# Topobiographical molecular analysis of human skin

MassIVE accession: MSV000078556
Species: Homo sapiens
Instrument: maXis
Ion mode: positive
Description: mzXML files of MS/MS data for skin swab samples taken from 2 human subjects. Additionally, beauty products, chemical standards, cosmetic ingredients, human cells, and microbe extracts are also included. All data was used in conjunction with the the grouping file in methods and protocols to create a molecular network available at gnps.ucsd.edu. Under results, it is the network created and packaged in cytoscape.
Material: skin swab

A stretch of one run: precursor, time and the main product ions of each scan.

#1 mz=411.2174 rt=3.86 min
# INTENSE (above 50% of base peak)
217.0835
# MODERATE (10-50%)
218.0849, 223.0800
# FAINT (below 10%)
351.1389, 305.0616, 311.1263, 214.0737

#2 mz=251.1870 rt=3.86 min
# INTENSE (above 50% of base peak)
249.1470, 105.0327, 225.1504, 222.1152, 176.1457
# MODERATE (10-50%)
232.0768, 109.0688, 190.1298, 249.1171, 195.1090, 233.0380, 194.1232, 206.0812, 95.0833, 121.0992, 131.0841, 152.0638, 160.9934

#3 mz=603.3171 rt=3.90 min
# INTENSE (above 50% of base peak)
365.1344
# MODERATE (10-50%)
261.1091, 366.1395, 367.2083
# FAINT (below 10%)
391.0658, 367.1308, 287.2916, 263.1130, 601.2460, 235.1062, 97.9624, 133.0650, 257.0973, 365.7125, 380.2151, 452.1340, 97.0671, 133.1017

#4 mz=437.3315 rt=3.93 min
# INTENSE (above 50% of base peak)
435.2371, 435.2694
# MODERATE (10-50%)
239.1448, 319.1052, 180.0034, 246.0944, 287.1199, 220.1215, 417.2933, 435.1114, 179.1481, 229.1357, 239.1694, 245.1346, 265.1446, 409.1514, 415.7026, 155.1067

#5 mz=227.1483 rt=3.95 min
# INTENSE (above 50% of base peak)
149.0603
# MODERATE (10-50%)
109.1007, 105.0337, 209.1495, 169.1184, 155.1042, 183.1339, 207.1361, 218.2258, 151.1099, 139.0108, 113.0455, 124.0886, 129.0657, 157.9725, 207.1069, 125.0962, 147.0667

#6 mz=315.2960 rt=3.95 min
# INTENSE (above 50% of base peak)
149.0600, 212.2005
# MODERATE (10-50%)
105.0350, 150.0620, 213.2036, 313.1604, 106.0340
# FAINT (below 10%)
151.0636, 213.0974, 194.2393, 110.9770, 245.1502, 213.0782, 284.1124, 156.1460, 159.1167, 296.1004, 105.0733

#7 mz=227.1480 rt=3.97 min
# INTENSE (above 50% of base peak)
149.0598, 211.1032, 120.0880, 125.0272, 173.0459, 210.1221, 123.0806, 191.1039, 191.1451, 199.1020
# MODERATE (10-50%)
98.0608, 157.1014, 161.1344, 190.1239, 225.0574, 105.0349, 147.0810, 185.0343

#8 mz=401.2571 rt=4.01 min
# INTENSE (above 50% of base peak)
213.1094, 171.1026, 227.1265, 105.0336, 383.2067
# MODERATE (10-50%)
207.0654, 192.0728, 189.1107, 171.0502, 229.1086, 247.0623, 303.6858, 366.2490, 180.0754, 198.1410, 235.0819, 258.0982, 335.2086

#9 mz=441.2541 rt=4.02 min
# INTENSE (above 50% of base peak)
407.2420, 439.2351, 438.2818, 285.2297, 97.0986, 367.2430, 127.1102, 239.0864, 261.1076, 353.1044, 123.1204, 270.0932, 123.0454, 163.1067, 171.1023, 205.0234, 173.0454, 323.1673

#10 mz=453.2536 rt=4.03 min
# INTENSE (above 50% of base peak)
451.2620, 261.1052, 309.1644
# MODERATE (10-50%)
434.2131, 213.1489, 293.1994, 444.1624, 123.0785, 127.0766, 160.9908, 335.1817, 397.2241, 417.2122, 191.0684, 356.1935, 399.7127, 93.0718, 105.0652

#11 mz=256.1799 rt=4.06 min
# INTENSE (above 50% of base peak)
163.0754
# MODERATE (10-50%)
105.0335, 164.0786, 117.0911
# FAINT (below 10%)
239.1270

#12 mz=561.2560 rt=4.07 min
# INTENSE (above 50% of base peak)
323.0795, 515.1935
# MODERATE (10-50%)
179.0014, 160.9903, 197.0115, 341.0907, 215.0237, 516.1999, 324.0821, 295.0894, 209.1206, 180.0056, 334.0449
# FAINT (below 10%)
193.0524, 321.2365, 148.9536, 300.2378, 327.0719

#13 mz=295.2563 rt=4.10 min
# INTENSE (above 50% of base peak)
277.2159
# MODERATE (10-50%)
171.1016, 278.2206, 147.1164, 125.0980, 259.2052, 241.1936, 189.1120, 109.1021, 91.0545, 163.1075, 191.1068, 165.1254, 133.0994, 105.0353, 183.1326, 119.0863, 135.1151

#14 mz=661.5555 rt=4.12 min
# INTENSE (above 50% of base peak)
295.2266, 213.1472
# MODERATE (10-50%)
195.1363, 277.2155, 313.2368, 173.1168, 296.2278, 278.2179, 214.1542, 109.1000, 93.0679, 149.0941, 149.1320, 151.1109, 155.1066, 483.2621, 297.2325
# FAINT (below 10%)
107.0473

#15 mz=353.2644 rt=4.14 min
# INTENSE (above 50% of base peak)
351.2147
# MODERATE (10-50%)
225.1083, 185.1427, 179.0762, 293.1653, 117.0699, 163.1524, 283.1815, 113.0920, 165.0857, 275.1536, 157.0966, 338.1600, 95.0483, 99.0479, 105.0652, 217.1931, 278.1118

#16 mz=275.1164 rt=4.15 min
# INTENSE (above 50% of base peak)
121.1017, 191.1068, 173.0977, 239.0832, 265.1328, 95.0502, 131.0839, 201.1245, 205.9154, 234.0982, 248.0602, 206.0723, 268.1457, 149.1331, 152.1126, 167.0176, 213.0637, 121.0377

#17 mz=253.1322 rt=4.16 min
# INTENSE (above 50% of base peak)
149.0595, 163.0747
# MODERATE (10-50%)
105.0332, 109.0998, 219.2139, 169.0822
# FAINT (below 10%)
221.1234, 251.1298, 153.0459, 193.1407, 235.1673, 133.1017, 188.0679, 210.1597, 194.1063, 211.1149, 221.1523, 237.1511

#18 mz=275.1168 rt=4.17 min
# INTENSE (above 50% of base peak)
189.1657, 163.1107, 125.0429, 200.0910, 249.1136, 245.0911, 175.1021, 232.1220, 133.1040, 257.1518, 138.1027, 139.0765, 158.0875, 185.1357, 243.0967, 256.1356, 163.1448, 119.0879

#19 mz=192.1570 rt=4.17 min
# INTENSE (above 50% of base peak)
119.0479
# MODERATE (10-50%)
105.0713, 135.1165, 121.9692, 158.0725, 147.1209, 133.1028, 145.0985, 91.0570, 170.0402, 173.1373, 118.8775, 149.0943, 189.0427
# FAINT (below 10%)
105.0331

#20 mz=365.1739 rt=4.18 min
# INTENSE (above 50% of base peak)
293.2104, 363.1746, 327.2189
# MODERATE (10-50%)
258.0995, 109.0998, 155.1117, 216.1191, 274.1076, 97.0672, 195.1216, 243.0956, 127.9365, 95.0832, 125.0962, 167.0683, 201.0372, 191.1398, 215.1118

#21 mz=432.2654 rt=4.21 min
# INTENSE (above 50% of base peak)
235.1319
# MODERATE (10-50%)
295.1530, 236.1374, 296.1590
# FAINT (below 10%)
175.1111, 395.2479, 133.0674, 227.1254, 261.1063, 133.0985, 298.1261, 414.2204, 129.0647, 155.1043, 132.0972, 163.0763, 246.8187, 154.0562

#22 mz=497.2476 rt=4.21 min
# INTENSE (above 50% of base peak)
261.1094, 259.0939
# MODERATE (10-50%)
262.1102, 437.1748
# FAINT (below 10%)
495.2205, 160.9857, 460.3098, 295.1566, 453.1498, 260.0954, 110.0719, 337.1025, 107.0864, 177.2054, 235.1358, 363.1280, 182.0822, 317.1245

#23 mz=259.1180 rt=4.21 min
# INTENSE (above 50% of base peak)
164.0789, 145.0710, 178.8103, 163.0723
# MODERATE (10-50%)
106.0382, 247.1187, 175.1127, 197.0902, 159.1218, 227.0278, 232.0918, 235.2558, 116.0631, 169.1004, 137.1325, 141.0862, 176.1166, 178.9932

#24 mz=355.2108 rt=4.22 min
# INTENSE (above 50% of base peak)
235.1323
# MODERATE (10-50%)
175.1095, 236.1354, 295.1509, 353.2334, 119.0823, 145.0986, 172.0947
# FAINT (below 10%)
128.0615, 275.1588, 105.0318, 223.1053, 272.1230, 291.0789, 301.1859, 121.0597, 129.0706, 184.9913

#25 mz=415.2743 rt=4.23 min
# INTENSE (above 50% of base peak)
227.1284, 125.0957, 171.1030
# MODERATE (10-50%)
228.1314, 397.2202, 189.1097, 399.2459, 398.2321, 245.1297, 172.1138, 123.0815, 135.0823, 191.0770, 129.0906, 179.0736, 119.0841, 311.1216, 347.0924

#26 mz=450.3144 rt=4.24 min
# INTENSE (above 50% of base peak)
245.1378, 415.2310, 227.1269
# MODERATE (10-50%)
397.2224, 246.1403, 233.0768, 416.2364, 228.1311, 398.2268
# FAINT (below 10%)
125.0967, 171.1010, 448.2295, 433.2356, 121.0408, 189.1095, 172.1025, 110.1199, 351.2127

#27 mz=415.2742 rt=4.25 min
# INTENSE (above 50% of base peak)
227.1231, 171.0993
# MODERATE (10-50%)
397.2183, 125.1006, 167.1103, 259.0941, 228.1325, 189.1103, 113.0033, 210.0937, 405.1415, 198.0865, 225.1086, 221.1436, 189.0557, 296.0973, 309.1609, 119.0793

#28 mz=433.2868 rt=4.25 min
# INTENSE (above 50% of base peak)
245.1392, 227.1269
# MODERATE (10-50%)
415.2324, 397.2217, 171.1002, 246.1391, 416.2367, 239.1268, 225.1056, 228.1311
# FAINT (below 10%)
125.0980, 431.2476, 217.1439, 259.1678, 323.1595, 247.1429, 219.0963, 232.1222

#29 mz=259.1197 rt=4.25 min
# INTENSE (above 50% of base peak)
257.2715, 164.0790, 163.0733, 185.1212, 200.0406, 215.0245, 197.8447, 206.0897, 224.1401, 187.1313, 165.0786, 171.0946, 173.0508, 179.1030
# MODERATE (10-50%)
106.0356, 200.1531, 219.0624, 221.0638

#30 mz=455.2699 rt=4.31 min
# INTENSE (above 50% of base peak)
261.1136, 334.0815
# MODERATE (10-50%)
452.2521, 105.0685, 162.1384, 441.2428, 453.2493, 101.0408, 251.1265, 297.2276, 312.1294, 229.0849, 263.1491, 334.1906, 105.0164, 356.1790, 133.0652, 223.1293

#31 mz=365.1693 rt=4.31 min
# INTENSE (above 50% of base peak)
363.1817, 363.2162, 350.2314, 167.0693, 311.2316
# MODERATE (10-50%)
260.1484, 258.0904, 268.1191, 347.1743, 199.0240, 362.0267, 293.1488, 337.0865, 218.0618, 252.1990, 272.2906, 295.0890, 345.2099

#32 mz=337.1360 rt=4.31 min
# INTENSE (above 50% of base peak)
211.0969, 267.0241, 335.1806, 284.1799, 173.0221, 263.1168, 194.1399, 233.1468, 335.2135, 107.9814, 228.1228, 218.0853, 241.1418, 243.1157, 243.1777, 257.1202, 262.0697, 169.0670

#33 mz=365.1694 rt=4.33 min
# INTENSE (above 50% of base peak)
363.2089
# MODERATE (10-50%)
243.0999, 105.0673, 327.1853, 271.9492, 323.0780, 105.0326, 320.1185, 345.1935, 111.0818, 291.1909, 119.0880, 180.0729, 142.0776, 201.1021, 219.0904, 220.1099, 341.2056

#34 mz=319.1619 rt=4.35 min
# INTENSE (above 50% of base peak)
107.0477
# MODERATE (10-50%)
157.0842, 247.1343, 261.1031, 152.1127, 241.0921, 108.0505, 231.0477, 240.0670, 111.0084, 128.1187, 230.0544, 113.0984, 141.0673, 248.0729, 266.0564, 130.9565, 218.0585

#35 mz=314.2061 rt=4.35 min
# INTENSE (above 50% of base peak)
107.0490
# MODERATE (10-50%)
149.0584, 133.0643, 229.0524, 108.0518, 297.1473, 105.0327
# FAINT (below 10%)
134.0674, 247.0636, 191.1093, 277.2128, 265.0751, 281.1722, 294.2157, 248.0666, 295.2114, 235.0257, 249.1093

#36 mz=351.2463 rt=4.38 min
# INTENSE (above 50% of base peak)
349.2014
# MODERATE (10-50%)
335.2181, 273.0881, 215.0740, 193.0164, 316.1358, 168.9246, 273.1143, 241.0921, 316.2242, 331.2028, 349.2483, 165.0193, 234.1318, 271.1333, 348.2454, 113.0582, 173.1030

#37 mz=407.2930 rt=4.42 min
# INTENSE (above 50% of base peak)
387.2396, 139.0476, 240.1575
# MODERATE (10-50%)
405.2206, 405.2719, 121.0406, 388.2267, 140.0528, 341.2163, 240.1081, 357.6696, 377.1779, 201.1527, 238.1495, 205.0660, 251.1576, 253.2384, 107.0843

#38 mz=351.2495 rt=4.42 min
# INTENSE (above 50% of base peak)
349.2016, 333.3073, 349.2477, 349.1548
# MODERATE (10-50%)
245.0817, 221.1818, 120.0924, 304.1848, 199.0938, 236.1287, 263.3099, 303.1558, 125.0984, 207.0983, 293.2141, 305.2226, 143.1055, 208.9911

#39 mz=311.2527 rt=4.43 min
# INTENSE (above 50% of base peak)
293.2089
# MODERATE (10-50%)
275.2019, 294.2098, 151.1146, 139.1116, 277.1786, 277.2166, 149.0590, 109.1010, 273.1870, 105.0342, 179.1070, 107.0508, 133.0646, 151.0761, 171.1002, 125.0952, 249.0867

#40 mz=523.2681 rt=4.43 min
# INTENSE (above 50% of base peak)
521.3394
# MODERATE (10-50%)
261.1059, 489.3745, 161.1270, 287.1570, 133.0820, 463.1892, 507.5172, 147.1160, 335.2341, 212.0839, 356.1747, 118.0724, 119.0887, 137.0742, 137.0942, 151.0356, 167.0782

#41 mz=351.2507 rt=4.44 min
# INTENSE (above 50% of base peak)
349.2009, 137.0952
# MODERATE (10-50%)
197.1013, 270.0278, 168.0934, 275.2115, 242.1181, 252.0881, 297.0558, 178.1303, 183.0977, 233.1548, 159.1192, 293.1756, 333.2040, 180.9570, 222.0758, 245.1347

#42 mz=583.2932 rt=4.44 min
# INTENSE (above 50% of base peak)
581.3607, 143.0805, 337.0970
# MODERATE (10-50%)
131.0862, 144.0890, 581.3169, 202.1240, 261.1100, 354.1438, 479.2509, 580.3488, 419.0132, 156.0864, 207.7828, 273.1833, 125.0829, 207.1012, 360.2654

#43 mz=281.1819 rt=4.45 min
# INTENSE (above 50% of base peak)
211.0753
# MODERATE (10-50%)
225.0890, 197.0602, 178.0794, 212.0776, 199.0723, 179.0854, 194.0763, 145.0591, 226.0993, 239.1133, 263.1351, 279.1458, 207.0884, 165.0731, 193.1188
# FAINT (below 10%)
159.0817, 197.0986

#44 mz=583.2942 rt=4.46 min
# INTENSE (above 50% of base peak)
523.2071, 580.3369, 143.0833, 581.3545, 123.0801, 351.1905, 345.1320, 462.0735, 581.2257, 283.0981
# MODERATE (10-50%)
581.2927, 181.0534, 349.1916, 143.1056, 251.1767, 169.1134, 199.1255, 265.1718

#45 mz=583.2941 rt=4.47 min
# INTENSE (above 50% of base peak)
581.3630, 143.0848, 233.0811, 109.0625, 523.2075, 177.1286, 580.3559, 263.1294, 327.1937, 338.2113
# MODERATE (10-50%)
146.0918, 243.1495, 466.7480, 581.2870, 100.8848, 124.0842, 183.1219, 221.1435

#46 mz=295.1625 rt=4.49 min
# INTENSE (above 50% of base peak)
211.0764
# MODERATE (10-50%)
131.0499, 253.1215, 237.0916, 253.0845, 212.0791, 107.0505, 275.2001, 163.0754, 132.0573
# FAINT (below 10%)
103.0525, 199.0746, 105.0333, 133.0626, 254.1197, 197.0584, 254.0873, 293.1675

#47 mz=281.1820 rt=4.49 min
# INTENSE (above 50% of base peak)
211.0749, 133.0666, 107.0492
# MODERATE (10-50%)
199.0747, 239.1074, 225.0880, 147.0797, 213.0897, 117.0701, 171.1136, 123.0438, 185.0933, 128.0603, 131.0871, 187.1149, 194.0718, 131.0465, 181.0641

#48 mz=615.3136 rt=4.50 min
# INTENSE (above 50% of base peak)
261.1080
# MODERATE (10-50%)
337.0915, 263.1180, 595.3231, 262.1144, 249.8046, 385.2412, 125.0952, 295.6867, 365.1429, 411.2071, 411.2433, 522.2833
# FAINT (below 10%)
113.0583, 272.2083, 471.0752, 571.3657, 109.0230

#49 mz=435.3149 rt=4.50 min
# INTENSE (above 50% of base peak)
433.2546, 288.1148
# MODERATE (10-50%)
433.2148, 318.2464, 287.1167, 275.1423, 341.1913, 356.6703, 167.0742, 265.2463, 337.1117, 339.1533, 420.2883, 249.1326, 279.1470, 305.1881, 395.1148, 147.0571

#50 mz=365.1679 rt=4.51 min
# INTENSE (above 50% of base peak)
363.2192, 348.2547, 265.1396, 363.1801, 91.0535, 203.0865, 289.1689, 345.2689
# MODERATE (10-50%)
110.1043, 110.9729, 116.9969, 327.2356, 109.1020, 193.0940, 275.1095, 357.1664, 358.1027, 147.1151

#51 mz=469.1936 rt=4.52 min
# INTENSE (above 50% of base peak)
261.1086
# MODERATE (10-50%)
233.0763, 467.3005, 262.1131, 453.3234, 144.1135, 221.0933, 121.0750, 467.2558, 135.0773, 109.0999, 127.1103, 167.0717, 325.1506, 98.9747, 126.1348, 227.1281, 245.1628

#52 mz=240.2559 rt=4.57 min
# INTENSE (above 50% of base peak)
163.0752
# MODERATE (10-50%)
105.0329, 164.0795
# FAINT (below 10%)
183.1738, 106.0354, 137.0254, 149.0992, 216.1104, 200.1980, 207.1556, 182.0687, 209.0918, 129.0657, 160.0738, 111.9784, 197.0316, 133.0811, 164.1521

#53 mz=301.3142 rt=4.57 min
# INTENSE (above 50% of base peak)
240.2319
# MODERATE (10-50%)
241.2375
# FAINT (below 10%)
113.0590, 165.1267, 189.1149, 205.0348, 105.0326, 101.0187, 127.0699, 169.0176, 123.1138, 193.1602, 249.1514, 233.0773, 111.1174, 150.0622, 204.1048, 277.0796

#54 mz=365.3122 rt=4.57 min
# INTENSE (above 50% of base peak)
363.2538, 363.1680, 323.0744, 363.2151, 133.1024, 246.1163, 176.0849, 261.1830, 97.0653
# MODERATE (10-50%)
274.0780, 280.2215, 163.1169, 329.2130, 137.0942, 199.0742, 247.1218, 104.0568, 121.1013

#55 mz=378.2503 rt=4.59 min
# INTENSE (above 50% of base peak)
121.0996, 301.1631
# MODERATE (10-50%)
376.2166, 241.1467, 91.0561, 183.1012, 139.1117, 209.1225, 159.1174, 181.1229, 325.2186, 273.1867
# FAINT (below 10%)
141.1216, 279.2372, 343.1474, 256.1229, 321.1687, 176.1245

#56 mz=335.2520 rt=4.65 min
# INTENSE (above 50% of base peak)
149.0598, 333.2034, 150.0619
# MODERATE (10-50%)
211.0961, 105.0338, 319.2263, 143.0866, 279.2316, 153.0632, 236.1289, 304.1504, 76.0162, 176.0612, 246.0945, 195.1391, 245.0974, 121.1035, 241.0921

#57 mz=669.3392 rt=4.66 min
# INTENSE (above 50% of base peak)
141.0697, 121.0663, 333.1696, 319.1018, 353.1892, 486.0376, 666.4074, 667.3293, 145.1010, 147.1160, 159.1193, 364.2277, 432.8997, 254.1032, 387.2067, 628.6747, 665.3024, 244.0744

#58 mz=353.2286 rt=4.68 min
# INTENSE (above 50% of base peak)
351.2150, 135.1119, 334.2339
# MODERATE (10-50%)
137.0626, 204.0736, 263.2359, 307.2235, 335.2339, 177.0942, 221.9633, 107.0823, 109.0646, 172.0738, 180.0488, 221.1169, 222.1101, 144.0944, 206.0525

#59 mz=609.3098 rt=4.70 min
# INTENSE (above 50% of base peak)
195.0326, 349.2032, 607.3007, 489.2249, 295.1876, 285.1221, 223.1437, 267.1532, 143.0889, 515.1732, 573.3690, 288.2665, 116.0545, 212.1215, 607.2408, 129.0714, 131.0889, 142.0806

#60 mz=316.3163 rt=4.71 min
# INTENSE (above 50% of base peak)
280.2644, 149.0595
# MODERATE (10-50%)
250.2517, 281.2661, 298.2754
# FAINT (below 10%)
105.0334, 263.2388, 197.1898, 95.0840, 150.0643, 282.2680, 251.2556, 143.1093, 278.2504, 198.1923, 109.1013, 113.1343

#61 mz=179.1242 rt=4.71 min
# INTENSE (above 50% of base peak)
123.0440
# MODERATE (10-50%)
105.0339, 161.0974, 151.0698, 139.0077, 173.0532, 152.0808, 177.0889, 90.0468, 166.0938, 77.0040, 146.9582, 147.0450, 135.0957, 133.0146, 117.0785, 137.9626, 162.0818

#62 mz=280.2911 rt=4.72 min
# INTENSE (above 50% of base peak)
278.1734, 134.1107, 105.0367, 135.1142, 125.0984, 265.1278, 264.1527, 122.0725, 136.1261, 166.0554, 261.2266, 98.9747, 124.1130, 127.1120, 130.0479, 149.1356, 93.0545, 146.0942

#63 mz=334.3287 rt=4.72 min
# INTENSE (above 50% of base peak)
149.0594
# MODERATE (10-50%)
105.0316, 316.2851, 312.1359, 139.0750, 314.0992
# FAINT (below 10%)
303.1248, 252.1796, 228.0024, 238.1312, 277.1875, 314.0569, 124.1662, 135.0148, 146.0774, 288.1316, 131.0725, 150.0636

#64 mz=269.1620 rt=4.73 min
# INTENSE (above 50% of base peak)
267.1575, 251.1911, 151.1102
# MODERATE (10-50%)
123.0818, 105.0367, 205.0234, 267.0939, 166.0555, 195.1328, 253.2038, 76.0058, 109.1061, 235.2132, 111.1174, 135.1142, 180.0942, 147.0764, 173.1266

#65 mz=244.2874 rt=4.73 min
# INTENSE (above 50% of base peak)
201.0654, 155.0685, 145.0925
# MODERATE (10-50%)
107.0494, 213.1103, 124.9651, 190.0831, 227.1416, 205.0633, 210.0720, 213.0783, 94.1125, 137.0673, 189.1111, 135.0292, 239.0988, 123.1138

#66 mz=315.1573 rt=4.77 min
# INTENSE (above 50% of base peak)
149.0595
# MODERATE (10-50%)
105.0324, 297.1504, 298.1553, 165.1318, 147.1150, 150.0602
# FAINT (below 10%)
137.0929, 280.1950, 261.1841, 227.0967, 199.0924, 237.0892, 93.0757, 174.1353, 125.0587, 163.1093, 185.1184

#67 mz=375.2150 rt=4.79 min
# INTENSE (above 50% of base peak)
319.1376, 319.2180, 253.1471, 271.1008, 143.0677, 119.0891, 143.1129, 356.0363, 161.1322, 185.1175, 195.0635, 243.1311, 279.1544, 317.1976, 179.0046, 207.0986, 262.1469, 280.2085

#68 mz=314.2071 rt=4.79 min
# INTENSE (above 50% of base peak)
149.0596
# MODERATE (10-50%)
105.0339, 107.0515, 279.1398, 297.1500, 296.2368, 231.2109, 150.0632, 277.2149
# FAINT (below 10%)
195.1051, 279.1979, 201.1276, 298.1527, 277.1825, 111.0881, 161.1337, 245.1007, 295.2250

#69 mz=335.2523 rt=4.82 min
# INTENSE (above 50% of base peak)
333.2021
# MODERATE (10-50%)
149.0590, 319.1862, 106.0370, 280.2315, 150.0632, 333.1613, 317.2125, 223.0998, 316.2726, 257.0944, 259.1708, 140.9658, 152.0416, 125.0607, 198.0908, 229.0665, 281.1643

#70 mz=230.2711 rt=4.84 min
# INTENSE (above 50% of base peak)
149.0586, 212.2356, 213.2493, 183.1382, 193.1603, 176.1035, 179.0126, 187.1286, 187.1041, 220.1188
# MODERATE (10-50%)
119.0858, 145.1059, 167.9570, 100.8589, 138.0608, 160.9732, 210.0591, 114.1285

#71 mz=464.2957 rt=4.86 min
# INTENSE (above 50% of base peak)
147.1162, 387.2007
# MODERATE (10-50%)
105.0702, 327.1801, 388.2035, 207.1399, 119.0845
# FAINT (below 10%)
104.0629, 107.0844, 267.1582, 91.0561, 148.1178, 328.1865, 165.0986, 235.0912, 113.0985, 136.1262, 318.1188

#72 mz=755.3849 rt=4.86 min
# INTENSE (above 50% of base peak)
195.1181, 254.1643, 158.0766, 695.2854, 211.1411, 143.0851, 183.1140, 119.0858, 253.1558, 141.0655, 209.1207, 516.2373, 455.1970, 682.6462, 129.0670, 402.2610, 470.2773, 548.0120

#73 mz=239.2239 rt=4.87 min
# INTENSE (above 50% of base peak)
163.0762, 105.0333
# MODERATE (10-50%)
211.2037, 164.0802, 165.0756
# FAINT (below 10%)
237.1448, 229.1720, 194.0594, 104.8575, 148.0813, 196.0755, 203.0212, 137.0953, 147.1102, 177.1313, 133.1064, 154.0883, 145.0986

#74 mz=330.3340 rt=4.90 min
# INTENSE (above 50% of base peak)
149.0593, 105.0323
# MODERATE (10-50%)
294.2770, 150.0637, 113.0963, 155.1032, 264.2660, 293.2039, 295.2841, 312.2976, 120.0838, 238.1435, 95.0503, 183.0951, 254.2172
# FAINT (below 10%)
283.1147, 211.1324, 231.1235
